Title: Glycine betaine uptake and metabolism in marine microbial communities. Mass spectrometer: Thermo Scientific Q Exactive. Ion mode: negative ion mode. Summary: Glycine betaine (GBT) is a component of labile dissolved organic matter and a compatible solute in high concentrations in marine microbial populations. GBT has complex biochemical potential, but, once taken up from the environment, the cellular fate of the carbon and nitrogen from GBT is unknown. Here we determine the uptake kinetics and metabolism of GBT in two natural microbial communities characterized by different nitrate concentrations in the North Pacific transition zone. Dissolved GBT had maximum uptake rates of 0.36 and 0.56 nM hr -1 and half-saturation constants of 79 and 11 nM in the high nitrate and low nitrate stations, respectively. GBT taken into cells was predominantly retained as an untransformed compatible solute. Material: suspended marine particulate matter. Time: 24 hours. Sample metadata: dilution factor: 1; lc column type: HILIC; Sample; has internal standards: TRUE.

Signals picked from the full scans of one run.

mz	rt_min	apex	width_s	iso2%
119.024	16.72	1.6e5	17	-
61.010	16.72	1.3e5	11	-
146.024	16.72	1.1e5	23	-
164.082	16.72	9.3e4	6	-
190.918	16.72	9.0e4	23	-
188.057	16.72	8.6e4	10	-
159.067	16.75	5.7e5	6	-
150.066	16.75	4.7e5	6	-
81.045	16.75	4.4e5	15	-
82.040	16.75	4.3e5	13	-
110.035	16.75	4.0e5	8	-
147.067	16.75	3.5e5	16	-
108.019	16.75	3.3e5	12	-
162.066	16.75	3.2e5	19	-
111.055	16.75	3.0e5	11	-
97.040	16.75	3.0e5	7	-
149.046	16.75	2.8e5	11	-
65.997	16.75	2.8e5	8	-
189.078	16.75	2.8e5	22	-
93.008	16.75	2.6e5	10	-
121.040	16.75	2.5e5	12	-
125.035	16.75	2.5e5	8	-
144.056	16.75	2.5e5	18	-
172.062	16.75	2.4e5	12	-
138.066	16.75	2.3e5	9	-
190.073	16.75	2.0e5	29	-
161.046	16.75	1.9e5	13	-
96.056	16.75	1.9e5	18	-
137.035	16.75	1.8e5	12	-
165.077	16.75	1.7e5	9	-
173.082	16.75	1.6e5	19	-
113.035	16.75	1.6e5	10	-
135.030	16.75	1.5e5	13	-
140.046	16.75	1.5e5	5	-
150.030	16.75	1.4e5	5	-
164.046	16.75	1.4e5	5	-
84.008	16.75	1.4e5	14	-
134.071	16.75	1.3e5	7	-
87.019	16.75	9.9e4	13	-
129.055	16.75	8.6e4	8	-
134.035	16.77	5.6e5	15	-
122.035	16.77	5.6e5	13	-
107.024	16.77	4.6e5	7	-
171.067	16.77	4.4e5	19	-
105.045	16.77	4.1e5	18	-
95.024	16.77	4.1e5	7	-
175.062	16.77	3.8e5	20	-
133.051	16.77	3.4e5	22	-
186.078	16.77	3.4e5	7	-
123.055	16.77	3.3e5	15	-
124.051	16.77	3.1e5	6	-
111.019	16.77	2.6e5	7	-
96.008	16.77	2.1e5	9	-
114.019	16.77	2.1e5	11	-
99.019	16.77	1.9e5	34	-
152.046	16.77	1.9e5	9	-
202.073	16.77	1.6e5	40	-
166.062	16.77	1.5e5	18	-
72.008	16.77	1.3e5	5	-
184.937	16.77	1.2e5	27	-
184.062	16.77	1.1e5	17	-
129.091	16.77	8.7e4	7	-
118.008	16.80	1.1e5	11	-
225.089	16.80	8.9e4	10	-
88.003	16.83	1.3e5	43	-
223.925	16.83	1.1e5	17	-
227.949	16.84	1.8e5	5	-
101.023	16.84	1.4e5	20	-
119.060	16.84	1.1e5	17	-
277.890	16.84	8.5e4	8	-
61.027	16.86	3.1e5	55	-
157.051	16.88	4.0e5	10	-
166.054	16.88	1.5e5	60	-
338.896	16.88	1.4e5	15	-
60.979	16.89	2.1e5	29	-
61.004	16.89	1.9e5	15	-
339.871	16.89	1.2e5	9	-
89.023	16.89	9.5e4	12	-
206.937	16.92	1.2e5	10	-
61.005	16.94	2.3e5	11	-
60.979	16.94	2.0e5	6	-
227.916	16.94	1.6e5	63	-
60.976	16.94	1.5e5	6	-
85.028	16.94	8.0e4	9	-
61.017	16.99	3.2e5	12	-
235.904	16.99	1.9e5	7	-
328.879	16.99	1.6e5	54	-
346.877	17.00	2.5e5	28	-
227.952	17.00	2.5e5	13	-
203.928	17.00	1.6e5	20	-
314.881	17.00	1.4e5	14	-
294.905	17.00	1.2e5	7	-
286.923	17.00	1.0e5	6	-
280.898	17.00	9.7e4	6	-
75.993	17.02	2.1e5	178	-
133.984	17.02	1.1e5	7	-
114.935	17.03	2.2e5	80	-
187.062	17.03	1.3e5	7	-
61.036	17.05	3.9e5	19	-
206.952	17.05	1.7e5	43	-
